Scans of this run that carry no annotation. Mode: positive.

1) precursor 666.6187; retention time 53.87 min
m/z	int
81.026	7
83.029	9
88.010	8
95.019	8
121.072	5
123.076	5
124.933	4
135.039	9
147.136	16
148.893	4
161.154	20
162.060	5
163.036	4
165.095	4
175.120	10
177.083	4
179.149	7
202.065	7
203.147	4
216.990	4
229.012	5
230.175	4
243.087	13
244.097	4
273.240	4
299.116	4
369.288	100
369.653	25
370.346	56
370.796	6
371.353	29
398.412	6
467.670	4
548.847	4
608.406	5
633.374	6

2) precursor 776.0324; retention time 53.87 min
m/z	int
101.909	30
139.936	18
360.882	15
374.975	19
384.726	34
387.691	36
437.876	15
444.756	31
453.758	16
462.779	18
481.282	25
486.841	22
498.989	23
512.960	17
513.898	100
515.711	17
516.700	18
517.717	20
524.969	42
528.992	37
531.258	15
539.649	20
544.807	22
549.902	44
550.287	22
554.773	56
567.984	17
568.599	36
579.127	19
582.181	44
586.944	26
594.846	37
595.171	18
595.807	17
608.966	36
718.809	16

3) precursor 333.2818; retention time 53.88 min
m/z	int
56.938	64
68.988	29
70.921	46
77.043	21
78.886	13
80.882	17
83.091	25
84.955	25
96.996	100
99.029	68
109.118	29
111.065	26
119.009	21
121.056	40
122.925	14
133.079	66
135.093	20
136.983	17
143.081	16
148.925	23
150.008	26
151.023	32
161.001	37
185.141	14
197.180	93
206.056	14
214.899	17
226.224	17
231.102	30
235.178	13
244.275	17
273.075	42
277.133	14
291.224	20
314.997	20
315.324	42

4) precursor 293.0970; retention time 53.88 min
m/z	int
42.911	3
57.008	11
59.036	10
69.080	4
71.023	3
80.991	3
82.988	2
85.078	5
101.053	100
109.036	4
111.002	2
121.106	2
122.992	69
125.159	6
127.055	2
133.106	2
137.128	2
149.016	11
153.004	2
163.085	3
172.966	3
177.036	5
186.989	3
191.110	3
197.174	9
199.149	2
201.188	2
205.173	3
209.233	2
219.057	3
233.026	3
237.136	5
251.159	3
265.243	3
275.173	3
278.777	5

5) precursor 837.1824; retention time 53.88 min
m/z	int
103.097	8
184.019	100
201.116	7
285.012	9
356.170	43
356.977	10
428.356	16
440.514	11
447.315	8
482.898	12
483.692	8
508.755	7
510.048	7
511.558	8
513.029	20
525.018	18
537.837	7
549.502	17
552.030	32
554.806	18
560.801	12
577.781	21
578.283	7
583.871	29
593.910	6
597.034	11
597.340	7
620.100	11
652.031	10
706.165	11
729.035	8
778.474	7
778.833	6
784.354	9
794.943	7
797.911	11

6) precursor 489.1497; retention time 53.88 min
m/z	int
74.099	25
83.042	5
88.064	12
91.108	9
104.977	100
119.091	11
121.899	5
122.979	27
149.089	7
167.033	13
177.005	9
196.848	4
202.012	5
225.180	4
243.197	7
260.799	5
264.807	6
302.820	5
328.293	15
331.125	4
348.131	4
359.654	4
377.203	10
384.971	4
394.735	4
401.007	42
403.977	8
404.664	6
411.075	41
418.874	40
419.320	11
428.774	5
433.207	11
447.046	4
454.168	4
475.356	5

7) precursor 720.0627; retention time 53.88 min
m/z	int
88.084	100
386.884	18
387.199	8
388.798	24
402.749	11
428.728	15
430.655	29
445.812	15
455.722	11
469.784	10
472.852	17
476.141	9
484.835	15
486.836	23
495.743	10
497.808	28
501.025	15
511.218	8
513.193	9
514.814	27
525.318	8
525.765	36
526.124	9
530.084	9
539.097	19
540.085	10
541.983	10
553.754	12
554.079	9
564.764	10
567.778	25
581.989	16
582.595	9
587.112	13
622.113	13
659.768	21

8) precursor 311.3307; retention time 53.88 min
m/z	int
54.964	3
56.931	12
58.943	1
69.070	5
71.040	6
73.027	21
74.959	2
81.094	1
83.048	6
91.033	22
95.109	3
97.130	3
101.078	3
102.013	1
106.989	2
111.089	4
120.933	1
123.064	4
137.142	2
139.005	2
149.007	3
153.138	1
157.002	1
170.124	2
177.120	1
209.158	2
221.098	92
221.921	1
224.788	8
225.116	35
227.061	8
236.940	2
238.021	2
239.070	100
241.006	1
265.125	3

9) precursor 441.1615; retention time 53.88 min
m/z	int
56.913	4
59.028	31
88.108	100
99.089	90
100.042	28
102.068	57
111.972	5
117.038	6
159.101	4
175.188	4
184.965	6
214.965	4
233.265	7
282.301	6
286.216	4
288.175	6
307.769	4
322.903	4
335.211	8
350.077	4
351.947	9
352.784	3
353.165	42
355.734	13
356.724	5
357.228	7
357.807	50
372.118	12
382.192	9
383.729	4
385.756	8
397.077	5
399.484	8
399.883	13
400.207	8
424.374	10

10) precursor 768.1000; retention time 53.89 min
m/z	int
69.068	6
87.986	19
95.092	10
101.990	9
144.941	15
184.073	100
202.046	19
229.200	6
299.352	9
355.765	7
383.172	6
400.826	7
426.277	18
460.484	8
463.729	6
468.677	8
472.116	8
483.953	18
496.728	6
510.913	11
525.703	11
528.271	6
535.785	7
539.120	10
549.877	9
552.185	9
552.980	6
553.471	28
561.330	7
584.960	46
587.376	10
629.968	9
634.315	6
646.070	14
733.012	6
750.389	13

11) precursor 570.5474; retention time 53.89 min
m/z	int
67.090	33
69.067	45
71.089	88
81.083	61
83.082	69
84.058	12
84.924	43
89.095	26
95.117	100
97.047	67
98.110	21
104.016	14
107.132	16
109.089	52
109.987	11
111.092	39
113.101	14
121.129	47
122.974	16
125.097	13
133.033	19
135.153	37
149.175	21
158.039	12
172.159	12
177.020	11
207.209	17
225.194	56
254.270	17
272.165	40
307.297	12
328.301	14
371.332	27
497.368	11
517.589	16
553.397	19

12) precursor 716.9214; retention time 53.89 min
m/z	int
356.653	23
357.656	25
383.951	17
384.822	34
385.855	32
397.671	12
398.802	14
400.056	14
400.712	29
427.816	66
442.794	25
443.715	14
469.658	40
470.021	27
479.680	13
484.014	16
484.779	20
494.818	13
496.959	15
511.920	100
515.801	28
522.453	14
522.797	24
524.955	17
537.881	16
543.833	31
550.877	19
551.855	19
564.884	52
565.971	11
580.084	45
592.919	20
606.915	33
657.021	14
699.727	15
716.928	29

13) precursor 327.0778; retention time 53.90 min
m/z	int
56.944	6
58.028	2
69.050	2
73.029	12
74.932	2
88.031	3
91.039	7
97.025	4
99.034	17
102.087	3
111.082	2
127.123	2
149.029	2
153.016	4
169.183	2
175.804	2
190.965	1
215.088	2
221.083	88
222.832	2
225.043	32
226.278	1
227.075	7
229.089	2
232.747	2
233.080	2
233.958	7
239.125	100
240.063	1
243.734	3
244.286	2
247.917	2
250.984	4
252.082	6
265.235	2
293.358	3

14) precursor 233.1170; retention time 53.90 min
m/z	int
44.903	4
54.932	7
56.966	52
58.973	15
68.931	10
74.024	3
81.068	7
83.061	5
86.969	5
93.062	3
95.048	13
99.006	3
105.061	5
107.023	13
108.133	3
109.142	7
115.033	4
117.158	4
121.046	14
135.081	6
145.062	10
147.150	5
148.932	5
157.033	3
159.025	8
163.068	7
172.988	6
175.140	7
177.150	16
178.067	8
187.076	10
190.952	11
199.927	3
205.115	11
215.026	10
233.114	100

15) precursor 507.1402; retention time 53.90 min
m/z	int
88.120	45
94.975	11
102.097	38
104.062	16
122.993	100
123.979	31
179.901	9
206.141	7
262.964	12
289.921	12
291.120	8
321.102	10
326.198	10
328.365	8
336.150	8
336.667	7
347.005	11
353.804	77
355.785	11
367.685	12
380.152	8
381.908	70
396.819	13
411.892	19
412.234	44
420.385	13
422.881	10
423.754	62
424.174	26
437.451	12
465.802	17
472.164	7
476.139	22
480.018	21
480.820	15
490.169	9

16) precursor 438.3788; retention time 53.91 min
m/z	int
57.014	42
70.983	60
74.047	26
84.923	25
89.012	71
90.937	12
101.042	20
123.156	16
128.128	11
133.071	70
150.949	35
167.944	16
179.030	8
184.082	15
200.941	9
206.995	9
232.125	11
239.124	100
260.060	15
271.191	12
275.273	9
294.138	9
300.953	25
301.297	12
319.228	15
345.106	11
347.351	9
349.339	15
360.206	16
368.764	46
369.811	11
378.274	13
384.980	12
393.225	16
399.166	10
421.051	51

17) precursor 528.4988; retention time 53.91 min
m/z	int
59.946	2
86.090	1
88.096	2
89.009	2
102.108	100
103.071	19
104.072	28
184.125	31
258.107	2
283.188	1
284.235	1
355.809	1
375.816	2
404.308	2
405.393	1
411.136	2
435.025	1
455.148	1
470.033	1
488.358	2
511.305	9

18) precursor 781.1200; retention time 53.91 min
m/z	int
85.013	8
85.959	7
89.088	15
102.101	25
120.948	8
123.054	8
183.984	41
382.745	10
398.799	15
424.688	7
425.444	15
440.392	10
467.971	41
481.692	13
485.208	8
496.930	17
509.940	24
510.280	9
512.976	10
513.814	7
524.559	10
524.960	27
526.977	7
544.985	14
551.972	100
556.870	24
558.208	7
565.683	6
583.927	38
585.244	7
598.775	11
620.576	11
681.715	11
702.771	9
704.276	11
710.247	8

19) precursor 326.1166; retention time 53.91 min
m/z	int
56.997	4
58.989	17
71.047	6
85.022	1
88.061	5
89.041	3
116.985	4
121.133	2
124.122	2
126.074	1
147.082	1
164.165	1
164.982	2
183.033	2
226.964	1
227.834	3
237.115	1
242.099	100
244.117	1
256.102	2
283.255	1
284.110	5

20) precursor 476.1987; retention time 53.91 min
m/z	int
88.023	85
102.101	12
123.077	12
141.998	78
148.939	31
149.912	21
166.912	29
169.034	11
169.888	14
202.102	12
221.156	22
222.159	32
223.004	41
224.049	25
224.993	26
226.063	32
226.928	27
239.113	45
240.144	24
241.075	34
283.257	28
284.292	12
295.135	18
295.864	26
297.024	21
297.883	17
298.313	22
299.923	29
301.071	20
302.067	35
355.978	13
358.018	16
370.021	22
370.895	15
371.247	13
372.106	100

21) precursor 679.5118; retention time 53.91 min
m/z	int
87.967	11
100.074	16
101.984	13
122.900	5
183.963	16
209.134	5
210.250	13
260.988	5
326.129	15
337.107	8
353.060	11
359.869	8
408.418	12
429.849	6
435.424	16
436.248	16
453.191	15
454.898	9
456.774	9
459.530	5
470.667	6
471.700	7
486.587	5
505.231	8
511.187	6
513.969	6
529.907	7
535.600	5
550.379	7
552.486	12
556.318	7
556.626	11
562.547	9
626.838	7
643.435	9
661.484	100

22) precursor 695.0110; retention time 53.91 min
m/z	int
73.048	9
121.021	5
148.973	31
166.949	15
221.075	76
223.051	5
225.026	84
227.043	11
238.957	100
284.957	8
295.112	67
299.016	69
312.960	10
355.279	8
358.951	4
369.156	42
387.098	4
403.826	4
414.764	4
443.736	6
445.810	4
448.126	4
469.980	5
471.543	4
471.958	7
487.096	4
487.474	3
501.956	5
513.903	14
527.906	9
528.885	11
531.769	5
555.955	28
556.431	9
588.060	4
634.068	6

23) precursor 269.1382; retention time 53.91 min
m/z	int
56.990	31
57.982	2
69.019	4
70.993	23
80.044	4
80.958	8
83.054	10
85.069	6
88.068	9
98.076	2
100.039	100
103.114	4
109.099	4
121.098	2
122.980	2
124.887	2
133.111	4
134.891	4
143.040	2
152.970	4
153.846	9
158.106	13
168.067	2
171.148	2
177.062	3
182.076	3
196.103	3
197.080	3
199.978	4
212.165	2
217.012	3
224.096	4
227.949	7
234.970	3
242.003	9
252.980	4

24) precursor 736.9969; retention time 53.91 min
m/z	int
74.091	20
95.003	5
102.086	100
102.991	12
356.343	6
382.820	7
384.982	8
399.141	9
399.723	8
400.777	17
401.218	7
413.481	7
426.881	17
440.957	8
442.015	19
457.544	5
468.466	5
468.795	33
469.177	8
482.824	9
483.774	17
484.166	10
485.677	5
486.971	5
495.722	5
505.872	6
510.930	37
525.903	42
539.882	9
545.672	5
552.877	92
558.094	13
584.868	15
619.857	8
698.129	6
724.987	15

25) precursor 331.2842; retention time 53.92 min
m/z	int
56.960	10
69.085	3
71.032	5
73.057	13
80.998	8
83.001	5
86.981	4
88.077	2
88.880	2
91.023	5
93.051	2
95.069	2
99.051	100
106.844	2
116.982	15
121.127	2
128.960	1
141.999	2
146.900	1
148.932	5
150.879	2
158.086	2
159.075	2
160.966	9
189.145	1
200.865	1
219.209	1
224.991	3
226.219	1
228.933	5
229.243	4
240.927	4
259.230	3
270.817	6
271.175	6
313.317	5

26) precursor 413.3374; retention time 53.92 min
m/z	int
70.969	100
85.078	47
96.932	18
110.965	55
125.097	24
129.079	69
146.943	27
154.167	24
162.894	27
166.076	16
170.830	16
185.078	17
189.944	31
212.963	29
253.023	15
260.292	21
275.938	27
277.298	20
282.987	16
295.141	32
301.169	21
309.975	21
317.177	14
323.252	15
329.302	30
343.350	15
352.148	29
354.926	22
355.390	23
355.840	75
357.884	69
367.323	23
371.110	22
385.773	46
386.133	35
395.302	19

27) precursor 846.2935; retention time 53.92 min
m/z	int
102.060	7
141.064	8
149.129	18
167.070	27
196.855	12
221.199	22
224.066	14
224.972	67
226.014	19
226.926	6
228.885	12
238.756	19
239.088	20
243.083	11
284.132	6
285.974	7
294.950	100
299.024	53
301.994	8
354.871	11
355.281	17
357.688	11
369.131	27
394.103	6
426.509	9
511.661	16
547.419	10
556.187	10
575.622	18
579.019	10
590.206	9
612.496	20
684.942	11
715.892	22
803.682	7
829.716	8

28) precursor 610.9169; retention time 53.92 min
m/z	int
90.996	14
92.045	4
167.138	12
220.976	10
222.262	4
239.126	14
240.177	15
285.075	13
286.016	7
298.934	8
300.026	10
301.698	6
304.113	4
345.058	5
354.964	42
355.269	24
356.142	100
356.873	9
359.196	6
373.120	10
373.998	8
384.714	18
415.905	9
418.761	4
419.890	9
426.879	7
441.810	6
442.147	4
466.779	4
468.439	5
478.237	4
508.780	6
526.873	6
528.860	7
542.775	9
593.448	5

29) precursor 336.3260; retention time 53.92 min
m/z	int
55.010	16
56.941	41
69.029	41
71.970	23
83.022	23
87.034	16
89.048	100
95.108	33
102.072	17
121.028	63
122.981	19
124.853	13
132.912	17
138.022	17
142.017	18
149.097	66
149.976	16
150.911	23
163.923	15
168.177	18
177.998	16
182.957	31
191.039	25
191.778	14
200.157	13
204.097	20
205.166	14
205.871	14
231.164	17
236.273	13
238.188	31
243.301	16
280.328	20
289.043	26
303.949	24
319.184	58

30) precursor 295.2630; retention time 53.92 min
m/z	int
59.016	1
73.071	23
83.055	1
90.935	24
137.043	1
149.042	1
209.020	1
210.884	1
221.148	2
225.110	100
227.008	16
228.789	1
249.136	2

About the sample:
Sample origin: Homo sapiens
Instrument: Orbitrap Eclipse
Method: MS/MS in quadrupole linear ion trap
Material: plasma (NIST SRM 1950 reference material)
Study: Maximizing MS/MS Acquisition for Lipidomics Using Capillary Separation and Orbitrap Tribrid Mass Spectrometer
